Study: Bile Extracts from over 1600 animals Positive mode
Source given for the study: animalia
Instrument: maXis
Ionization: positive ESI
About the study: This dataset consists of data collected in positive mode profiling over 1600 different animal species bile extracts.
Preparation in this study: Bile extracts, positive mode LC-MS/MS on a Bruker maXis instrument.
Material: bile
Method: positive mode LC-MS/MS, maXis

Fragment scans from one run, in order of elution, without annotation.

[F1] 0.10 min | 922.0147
922.0049	100
301.1203	8
301.1447	7
644.0304	5

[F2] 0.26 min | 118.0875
118.0872	100
103.0511	5

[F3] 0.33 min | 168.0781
95.0627	100
103.0573	37
120.0818	20
96.0642	12
168.0796	10
104.0602	9
107.0463	7
95.0275	6
125.0789	6
109.0784	5
116.9962	5
104.0388	5
142.0672	5
122.0737	4
127.0869	4
110.0776	4
108.0582	4
97.0700	4

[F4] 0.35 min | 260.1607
130.0505	100
147.0778	27
130.0851	18
184.0721	14
129.1010	13
104.1094	12
124.9987	12
132.0994	12
118.0847	10
187.1109	8
137.0467	8
144.1158	8
116.0754	7
111.0952	7
197.0913	6
131.0550	6
98.9923	6
101.0658	5

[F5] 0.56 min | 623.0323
623.0328	100
540.0057	97
477.9885	39
558.0160	37
475.9952	21
393.9700	20
455.9877	18
415.9716	15
413.9778	13
331.9536	13
541.0074	11
351.9600	11
289.9419	8
373.9672	6
353.9518	6
559.0140	5
329.9586	5
478.9873	5

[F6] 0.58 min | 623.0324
540.0066	100
623.0334	99
477.9862	41
558.0175	38
393.9693	28
455.9889	23
475.9948	19
415.9734	16
413.9764	15
541.0083	14
331.9549	12
351.9568	10
289.9430	8
457.9794	7
333.9476	6
287.9396	5
290.9271	5
291.9394	5

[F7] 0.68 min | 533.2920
204.1331	100
291.1638	85
225.1244	84
533.2980	64
243.1366	44
129.1046	35
147.1113	32
130.0871	23
186.1250	23
187.1064	22
312.1527	20
273.1556	20
173.1292	17
292.1617	17
169.0997	14
215.1429	14
330.1682	13
404.2455	13

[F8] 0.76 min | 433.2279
173.0942	100
201.0874	91
102.0556	43
215.1415	27
233.1448	15
159.1134	13
326.1731	12
197.1312	10
174.0926	9
110.0717	9
202.0942	9
187.1062	8
184.0711	7
187.0589	7
188.0909	7
158.0437	7
169.1273	6
263.1123	6

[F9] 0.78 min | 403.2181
157.1344	100
148.0593	80
185.1300	41
219.1011	35
141.0674	14
186.0852	14
102.0576	13
158.0935	11
201.1232	10
171.1464	9
130.0490	9
159.1150	8
155.0802	8
256.1635	8
201.0807	7
183.1159	7
220.1062	7
158.1380	7

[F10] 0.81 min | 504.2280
201.1246	100
229.1172	45
148.0601	40
286.1366	17
202.1265	16
219.0968	15
156.1021	12
129.0661	9
183.1121	9
130.0508	8
141.1031	7
230.1245	7
149.0596	7
244.1046	7
276.1244	7
137.0495	5
166.0561	5
399.1736	4

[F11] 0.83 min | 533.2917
204.1352	100
291.1672	81
225.1255	63
533.2900	56
147.1148	33
129.1026	29
243.1329	24
186.1242	23
130.0881	22
205.1362	19
312.1551	14
404.2494	14
201.1248	13
273.1562	13
292.1693	13
187.1102	10
226.1277	9
240.1379	7

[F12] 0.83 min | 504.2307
201.1224	100
148.0621	37
229.1201	33
286.1359	16
219.0990	13
202.1271	10
156.1082	8
148.0333	7
183.1100	7
244.0902	5
230.1233	5
129.0687	5
171.1127	5
203.1355	5
244.1306	4
101.0729	4
276.1293	4
215.1357	4

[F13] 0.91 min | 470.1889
156.0777	100
110.0723	83
253.1181	13
279.1380	10
235.1548	10
225.1325	9
157.0780	8
130.0433	8
380.2001	7
223.1497	7
165.0985	6
114.0681	6
120.0860	6
235.1042	6
269.1528	6
111.0765	6
179.1155	6
244.1219	6

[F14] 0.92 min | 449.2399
166.0543	100
185.1668	88
173.0926	73
237.0898	55
213.1605	31
180.1049	25
187.1095	21
130.0526	14
201.1121	14
202.0502	12
350.1765	12
187.0868	11
171.1186	11
138.0549	11
114.0651	11
173.0661	11
159.0588	10
143.1179	10

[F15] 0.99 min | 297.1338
297.1323	100
206.0803	34
122.0729	23
178.0865	20
150.0677	19
95.0625	18
120.0798	14
175.0855	11
96.0667	10
124.0875	9
146.0584	9
132.0805	6
224.1133	6
207.0830	5
269.1387	5
241.1497	5
123.0774	4
187.0898	4

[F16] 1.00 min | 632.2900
244.0924	100
201.1229	42
329.1782	34
129.0673	27
301.1133	22
148.0620	19
372.1566	16
485.2366	15
245.0985	13
219.1060	12
172.1164	11
268.1238	11
171.1152	11
297.1275	11
283.1031	10
632.2902	10
414.1985	10
341.1871	9

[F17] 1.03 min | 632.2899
244.0937	100
201.1249	29
329.1802	27
171.1122	25
301.1151	23
386.2087	19
129.0694	18
372.1400	18
219.0955	18
485.2317	18
242.1448	17
286.1395	16
197.1341	15
457.2320	14
245.1027	14
414.1862	14
632.2858	13
200.1051	12

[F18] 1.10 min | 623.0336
540.0048	100
623.0321	86
477.9900	42
558.0170	38
393.9700	26
475.9927	22
455.9883	22
413.9771	18
331.9544	15
415.9744	14
541.0162	11
351.9606	11
457.9812	8
289.9445	8
353.9583	6
333.9507	6
329.9554	6
287.9464	5

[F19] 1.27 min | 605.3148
605.3107	100
363.1891	74
225.1225	69
147.1146	67
258.1414	54
312.1528	53
243.1314	49
276.1578	40
129.1028	36
240.1353	36
183.1121	28
189.0867	22
226.1229	20
130.0892	19
476.2706	17
201.1184	17
330.1653	16
587.2772	15

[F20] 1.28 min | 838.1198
622.0298	100
217.0991	32
144.0826	29
218.0960	17
623.0368	14
539.9990	4
145.0860	3
624.0538	3
621.8514	3
203.1016	3
477.9729	2
188.0671	2
173.0927	2
455.1853	2
218.0461	2
263.0512	2
145.0704	2
219.0955	2

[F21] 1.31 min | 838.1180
622.0323	100
217.0965	39
144.0818	33
218.0931	27
623.0328	10
621.8638	5
540.0032	5
219.0916	4
145.0856	3
217.0486	2
427.1878	2
624.0125	2
477.9785	2
539.9650	2
396.1940	2
156.0789	2
302.1694	2
375.1171	2

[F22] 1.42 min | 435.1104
136.0626	100
146.0620	32
143.1163	22
173.1289	16
237.0714	14
216.0824	14
137.0627	10
201.1295	10
247.1346	9
325.1241	8
197.1174	8
221.1044	8
137.0434	8
147.0661	8
120.0656	7
209.0462	7
144.0749	7
148.0730	7

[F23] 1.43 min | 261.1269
197.1267	100
169.1331	43
198.1332	30
113.1111	22
141.0988	19
107.0533	11
164.0787	11
136.0797	10
170.1085	9
98.0678	9
187.0875	8
152.1112	8
169.0977	8
130.0849	7
175.0904	7
176.9958	7
253.1002	7
113.0718	6

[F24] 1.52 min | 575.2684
201.1245	100
201.0862	62
229.1223	50
286.1388	44
202.1283	22
219.0957	16
357.1731	12
141.1064	11
202.0992	11
287.1432	10
373.1328	10
258.1170	10
101.0741	9
358.1641	8
173.0976	8
258.1033	7
202.0409	7
347.1585	7

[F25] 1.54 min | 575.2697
201.1229	100
201.0891	50
286.1385	40
229.1208	33
102.0545	12
129.0688	11
202.1266	11
357.1770	10
258.1089	9
244.0909	9
219.0951	6
173.1004	6
329.1795	6
156.0989	5
287.1491	5
329.1553	5
114.0630	5
217.1018	5

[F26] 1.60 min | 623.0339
540.0038	100
623.0310	100
477.9895	40
558.0187	33
475.9920	22
393.9715	19
455.9866	19
541.0060	15
413.9740	15
415.9742	11
351.9626	9
331.9499	8
457.9806	7
289.9462	6
395.9698	5
353.9541	5
373.9628	5
291.9383	5

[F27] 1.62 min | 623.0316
540.0065	100
623.0322	84
477.9894	35
558.0173	31
475.9930	25
393.9694	22
455.9857	19
413.9769	15
541.0087	15
415.9721	15
331.9503	12
351.9563	10
457.9798	7
289.9432	7
353.9562	5
373.9648	5
287.9469	4
269.9366	4

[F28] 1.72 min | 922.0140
922.0017	100
132.0577	6
575.2833	6
492.9821	5
215.1508	5
473.1433	5
597.2614	5

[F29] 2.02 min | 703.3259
244.0902	100
329.1740	37
201.0889	31
485.2308	26
258.1025	20
357.1845	20
414.1957	19
372.1504	18
457.2407	18
171.1197	18
129.0678	17
301.1161	13
440.2154	13
486.2312	13
201.1300	12
355.1977	11
614.2884	11
201.0642	11

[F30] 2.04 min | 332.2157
187.1438	100
142.1215	25
188.1457	14
101.0744	8
143.1184	7
231.1665	4
140.0655	4
189.1535	4
124.1118	4
149.0611	3
120.0870	3
192.1447	3
169.1313	3
110.0643	3
255.1878	2
149.0205	2
215.1240	2
201.1285	2

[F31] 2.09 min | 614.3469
244.1290	100
213.1590	24
245.1307	15
147.0780	15
185.1656	12
284.2020	8
331.1584	8
227.1026	7
185.0891	7
159.0802	6
384.1887	5
156.0767	4
343.2230	4
614.3496	4
129.0878	3
187.1320	3
300.1514	3
181.0911	3

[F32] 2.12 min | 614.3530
244.1302	100
213.1597	24
185.1648	20
147.0789	17
331.1577	9
284.1918	8
245.1301	8
110.0680	7
211.1454	6
614.3474	6
258.1388	5
157.0831	5
227.1091	5
244.0702	4
384.1913	4
214.1552	4
266.1852	4
143.1214	4

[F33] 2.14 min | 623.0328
540.0062	100
623.0326	93
477.9884	43
558.0194	30
475.9934	22
393.9701	20
455.9887	20
413.9763	18
415.9719	18
331.9557	13
541.0053	11
351.9592	10
457.9808	8
289.9437	7
478.9894	5
373.9667	5
353.9562	5
395.9654	5

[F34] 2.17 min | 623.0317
540.0052	100
623.0322	93
477.9876	40
558.0178	36
475.9953	26
393.9676	21
455.9897	20
413.9754	16
415.9707	15
541.0131	13
351.9575	10
331.9540	10
457.9818	8
478.9851	7
289.9362	5
353.9530	5
287.9482	5
290.9267	4

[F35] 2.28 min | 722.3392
205.0638	100
262.0858	69
201.1244	55
522.2266	43
347.1747	39
375.1719	35
348.1515	34
173.1297	31
462.1994	23
275.1012	17
311.1708	17
198.0891	17
547.2802	16
444.1937	15
458.1891	14
228.1387	14
385.1679	13
345.1284	13

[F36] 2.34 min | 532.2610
263.0867	100
171.1113	62
229.1187	38
215.1027	35
129.1025	27
205.0847	25
201.1230	25
148.0607	25
228.0545	20
245.0778	20
143.1212	19
187.1107	19
157.0799	17
157.0982	16
272.1192	16
175.0873	13
185.0554	13
217.0822	13

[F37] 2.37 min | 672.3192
284.1241	100
213.0855	80
369.2116	45
672.3197	43
141.1046	30
454.2251	29
397.2096	27
298.1772	21
389.1967	18
383.1859	16
341.1413	14
148.0631	13
326.1710	13
426.2291	13
214.0916	13
169.0913	12
171.1116	12
212.1445	12

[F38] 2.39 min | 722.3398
205.0647	100
262.0848	84
201.1247	65
348.1595	56
522.2197	50
173.1303	49
375.1698	48
347.1731	45
462.2037	27
722.3393	24
458.2162	20
444.1893	20
575.2869	18
547.2924	18
275.1059	17
398.2024	16
557.2784	15
523.2269	15

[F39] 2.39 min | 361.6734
205.0636	100
173.1303	87
130.0516	55
148.0605	50
262.0813	41
201.1216	28
198.0875	20
102.0534	19
170.0578	17
348.1596	16
213.1281	15
177.0695	14
183.1143	14
113.0732	14
222.0884	13
284.1627	13
345.1007	12
297.1448	12

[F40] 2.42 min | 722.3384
262.0847	100
205.0645	99
201.1242	64
522.2194	61
375.1684	49
348.1583	48
173.1293	48
347.1755	44
462.2044	31
722.3373	27
444.1956	23
458.2198	23
398.2014	16
148.0615	16
547.2892	15
349.1662	14
523.2307	14
283.1792	14

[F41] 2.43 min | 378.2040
169.1358	100
233.1320	76
141.1013	24
124.1141	17
234.1317	14
261.1155	11
314.2037	11
231.1737	10
197.1251	10
120.0802	9
181.0969	9
147.0830	8
215.1328	8
152.1128	7
209.1031	7
120.0517	7
150.0896	6
189.1249	6

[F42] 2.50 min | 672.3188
284.1225	100
213.0908	82
369.2101	32
672.3202	24
326.1712	20
454.2250	19
397.2028	17
285.1238	16
141.1059	14
298.1753	14
169.1000	14
426.2374	13
201.1263	10
148.0603	10
185.1250	10
266.1095	9
601.2892	9
341.1442	7

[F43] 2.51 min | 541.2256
110.0726	100
227.1134	56
301.0750	21
156.0775	13
209.1005	12
253.1233	12
201.1256	11
213.0826	11
114.0696	10
244.1311	10
225.1283	9
111.0749	7
197.1283	7
408.1815	7
138.0695	7
497.2426	7
157.1335	7
211.1449	7

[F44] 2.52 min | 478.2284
274.1394	100
120.0816	74
157.0997	55
155.0822	49
177.0894	47
185.0932	46
127.0864	27
242.1194	27
231.0652	19
159.0799	19
331.1615	18
224.1039	18
313.1469	17
256.1257	16
114.0680	16
197.0887	16
185.0595	15
203.0696	13

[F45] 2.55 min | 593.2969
205.0644	100
173.1298	51
201.1226	49
393.1776	40
262.0868	32
329.1761	31
136.0766	19
334.1415	19
316.1451	17
348.1569	15
177.0710	15
275.1072	14
146.0613	14
206.0650	14
256.1339	13
170.0574	13
198.0869	13
238.1203	13

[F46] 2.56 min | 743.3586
284.1237	100
743.3583	81
213.0859	67
369.2110	63
397.2057	34
454.2313	24
497.2748	21
201.0872	21
654.3145	20
141.1067	18
201.1210	18
525.2667	18
169.0981	17
672.3273	17
298.1717	15
426.2409	15
341.1508	13
258.1076	13

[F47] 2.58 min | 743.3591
284.1241	100
743.3615	65
213.0889	54
369.2117	40
397.2029	34
454.2289	29
326.1698	21
497.2774	21
169.0990	20
525.2623	18
258.1064	15
654.3134	15
298.1768	13
460.2446	13
672.3193	12
214.0924	12
201.1251	11
141.1036	11

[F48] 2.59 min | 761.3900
244.1298	100
360.1908	50
261.1295	39
233.1311	33
431.2313	21
518.2653	15
331.1532	14
518.2330	14
761.3843	13
147.0782	10
501.2553	9
332.1558	9
245.1296	8
367.2311	7
262.1245	7
490.2733	7
402.2028	7
361.1978	7

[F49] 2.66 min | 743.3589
284.1221	100
743.3588	62
213.0870	58
369.2105	53
397.2081	27
525.2642	26
454.2293	24
169.0999	23
497.2713	23
426.2314	22
654.3030	22
326.1707	22
201.0877	20
141.1049	15
298.1734	15
285.1270	14
383.1851	13
526.2686	11

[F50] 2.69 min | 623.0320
623.0336	100
540.0062	100
477.9895	46
558.0163	35
393.9687	25
475.9920	22
455.9899	19
413.9760	17
331.9514	14
415.9749	13
541.0089	13
289.9444	9
351.9537	9
457.9873	8
478.9907	7
125.9927	6
269.9387	6
373.9681	5

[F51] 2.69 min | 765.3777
391.1620	100
462.1987	94
277.1185	67
561.2678	55
285.1553	49
315.1303	37
463.2043	34
120.0823	32
533.2673	29
516.2347	27
434.2019	24
562.2689	23
414.1967	21
249.1258	20
186.0864	19
343.1191	19
660.3339	18
544.2405	17

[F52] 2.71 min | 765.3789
462.1970	100
391.1595	78
561.2662	58
277.1180	57
120.0832	48
285.1575	39
533.2700	33
249.1246	32
186.0909	31
516.2494	30
434.2020	25
463.1938	23
315.1310	22
562.2704	20
392.1612	19
660.3245	17
343.1242	16
544.2413	15

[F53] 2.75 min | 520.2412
159.0928	100
289.1157	43
274.1132	27
187.1032	19
160.0948	17
130.0620	17
132.0810	16
201.1265	15
215.1023	15
143.1212	12
302.1126	11
229.1188	11
173.1311	9
290.1204	9
306.1460	9
120.0829	9
180.0980	8
229.1517	8

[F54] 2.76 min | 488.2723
201.1245	100
229.1182	77
244.1322	22
185.1335	21
185.1612	21
147.0717	18
183.1140	17
215.1386	17
157.1343	16
120.0815	16
166.0579	15
342.1733	13
115.0930	13
213.1633	13
243.1327	13
157.1060	13
245.1118	13
296.1999	12

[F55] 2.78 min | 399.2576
229.1554	100
143.1172	17
185.1622	16
129.1027	6
220.1122	6
168.0735	5
166.0562	5
120.0802	5
201.0701	5
201.1210	5
215.1355	5
230.1497	5
156.0814	4
184.0771	4
110.0630	4
213.1572	4
136.0765	4
183.1493	4

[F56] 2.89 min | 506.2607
302.1695	100
205.1196	66
120.0824	53
155.0833	52
185.0930	51
242.1130	43
157.0981	36
187.1076	32
127.0857	30
359.1921	26
224.1057	17
244.1315	16
167.0849	15
303.1732	14
341.1817	13
284.1552	12
197.0939	12
159.1109	12

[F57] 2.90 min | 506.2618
302.1700	100
185.0936	67
205.1172	59
155.0828	56
157.0980	54
120.0826	47
127.0878	41
242.1141	40
187.1080	36
359.1931	21
224.1030	18
244.1309	17
203.1045	16
167.0844	15
177.1021	14
284.1596	12
341.1784	11
303.1698	10

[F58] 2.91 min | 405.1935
251.1492	100
166.0613	75
110.0729	47
234.1225	46
352.1621	40
213.0890	28
350.2138	28
209.1400	28
237.1342	27
223.1574	27
133.0623	26
252.1574	21
310.1042	14
334.1447	12
251.1114	12
380.1521	11
353.1631	11
221.0900	11

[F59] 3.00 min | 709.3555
334.1385	100
237.0877	38
213.1599	22
335.1411	17
316.1296	13
497.2046	12
146.0616	12
272.1441	10
185.1632	10
136.0770	8
261.1269	6
238.0878	5
498.2041	5
334.0661	4
336.1388	4
229.1213	4
201.1254	4
279.1365	3

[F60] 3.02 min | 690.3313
344.1447	100
263.1064	90
345.1757	81
231.0641	72
347.1918	64
445.1916	64
189.1240	59
226.1212	52
217.1186	49
203.0681	46
215.1417	45
216.0982	40
199.1425	38
318.1426	29
159.0783	28
346.1804	26
171.1518	26
245.1191	25
